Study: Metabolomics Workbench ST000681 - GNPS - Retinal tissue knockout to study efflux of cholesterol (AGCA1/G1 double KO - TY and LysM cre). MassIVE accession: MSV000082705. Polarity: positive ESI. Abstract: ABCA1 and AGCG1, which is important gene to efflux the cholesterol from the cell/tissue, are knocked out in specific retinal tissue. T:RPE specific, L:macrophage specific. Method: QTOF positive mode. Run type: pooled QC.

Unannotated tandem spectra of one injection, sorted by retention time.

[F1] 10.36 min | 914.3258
strong (>30%): 609.8671 610.8742 611.8802 914.3287
medium (5-30%): 612.8865 613.8926 898.7911
weak (<5%): 577.5209 608.8616

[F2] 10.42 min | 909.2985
strong (>30%): 900.8016 905.7593 909.2981
medium (5-30%): 601.5161 603.5326 604.8327 605.8403 606.8489 609.8649 906.3250

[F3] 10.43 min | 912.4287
strong (>30%): 607.8544 608.8610 609.8679 610.8740 611.8816 900.8041 905.7604 909.3018
medium (5-30%): 606.8495 612.8856

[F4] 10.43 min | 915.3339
strong (>30%): 610.8739 611.8803 612.8864 915.3348
medium (5-30%): 609.8694 613.8925 912.3220
weak (<5%): 607.8592 608.8635

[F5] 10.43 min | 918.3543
strong (>30%): 612.8876 613.8923 918.3528
medium (5-30%): 610.8778 611.8845 614.9000 915.3402

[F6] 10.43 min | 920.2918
strong (>30%): 613.8937 614.8968 615.8985
medium (5-30%): 612.8880 918.3551

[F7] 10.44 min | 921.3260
strong (>30%): 614.8969 615.9008 616.9017
medium (5-30%): 613.8945 918.3659
weak (<5%): 612.8897 632.8575

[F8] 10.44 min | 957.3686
strong (>30%): 921.2996 957.3710
medium (5-30%): 59.0632 935.2600 954.3446

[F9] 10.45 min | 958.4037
strong (>30%): 921.3021
medium (5-30%): 59.0626 935.2581 954.3527

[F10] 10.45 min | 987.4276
strong (>30%): 921.2985 957.3676 957.7772 958.3728
medium (5-30%): 958.7834 987.4186
weak (<5%): 929.7563

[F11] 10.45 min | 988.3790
strong (>30%): 921.2908 957.3683 958.3744
medium (5-30%): 929.7619 954.3594 957.7897 958.7821
weak (<5%): 88.1138 930.7675

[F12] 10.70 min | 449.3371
strong (>30%): 59.0623 301.1405 383.3313 449.3389

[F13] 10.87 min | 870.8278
strong (>30%): 579.5364 582.5447 870.8322
medium (5-30%): 301.1411 580.5360 581.5428 583.5483

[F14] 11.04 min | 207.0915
strong (>30%): 160.9575 183.9776
medium (5-30%): 65.9274 121.9750 121.9876 124.0856 142.9472 151.0254 165.1065 165.9639

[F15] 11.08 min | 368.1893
strong (>30%): 88.1128 89.1163
medium (5-30%): 90.1201 101.0602 351.2378

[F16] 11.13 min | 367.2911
strong (>30%): 88.1128 89.1158

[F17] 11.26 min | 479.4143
strong (>30%): 88.1127
medium (5-30%): 89.1157

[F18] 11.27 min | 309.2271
strong (>30%): 59.0522 140.9900 158.0088 181.0483 181.1713 226.9962
medium (5-30%): 117.0874 138.1132 152.0478 198.9886

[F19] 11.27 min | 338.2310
strong (>30%): 59.0622 60.0828
medium (5-30%): 60.0651 88.1127 101.0599 226.9942 309.2247
weak (<5%): 181.0506 309.1462

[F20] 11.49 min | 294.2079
strong (>30%): 161.0951 203.1061 221.1164 277.1779
medium (5-30%): 59.0513 87.0446 115.0750 175.1126 231.1604 235.1705

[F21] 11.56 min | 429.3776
strong (>30%): 429.3732
medium (5-30%): 163.1115 165.0904 371.1675
weak (<5%): 59.0627 149.0949 175.1116 177.0898 191.1073 205.1175

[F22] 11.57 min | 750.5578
strong (>30%): 750.5587
medium (5-30%): 88.1123 429.2386 429.3753
weak (<5%): 165.0900 371.1688 429.3141

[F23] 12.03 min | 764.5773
strong (>30%): 764.5723
medium (5-30%): 579.5350 623.5037
weak (<5%): 102.1277 184.0723

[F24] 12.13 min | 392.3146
strong (>30%): 149.0228 150.0261
medium (5-30%): 167.0331 168.0360 280.1621
weak (<5%): 279.1589

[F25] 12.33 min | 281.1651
strong (>30%): 149.0228 150.0263 151.0280
medium (5-30%): 206.0891 207.0908 281.1660

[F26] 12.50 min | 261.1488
strong (>30%): 98.9759 140.0013 158.0093 159.0158 160.0444 178.0519 201.0576 201.1239 242.9702 243.1175

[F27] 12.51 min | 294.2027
strong (>30%): 161.0953 261.1256
medium (5-30%): 115.0734 203.1051 221.1148 242.9713 259.1207 260.9770 277.1612 277.1759

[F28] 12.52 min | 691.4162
strong (>30%): 161.0943 203.1058 221.1215 261.1084 261.1286 277.1505 294.1872 294.2060 413.2584
medium (5-30%): 242.9742

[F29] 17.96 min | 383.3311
strong (>30%): 149.0229 383.3302
medium (5-30%): 205.0851 279.1605
weak (<5%): 279.0895
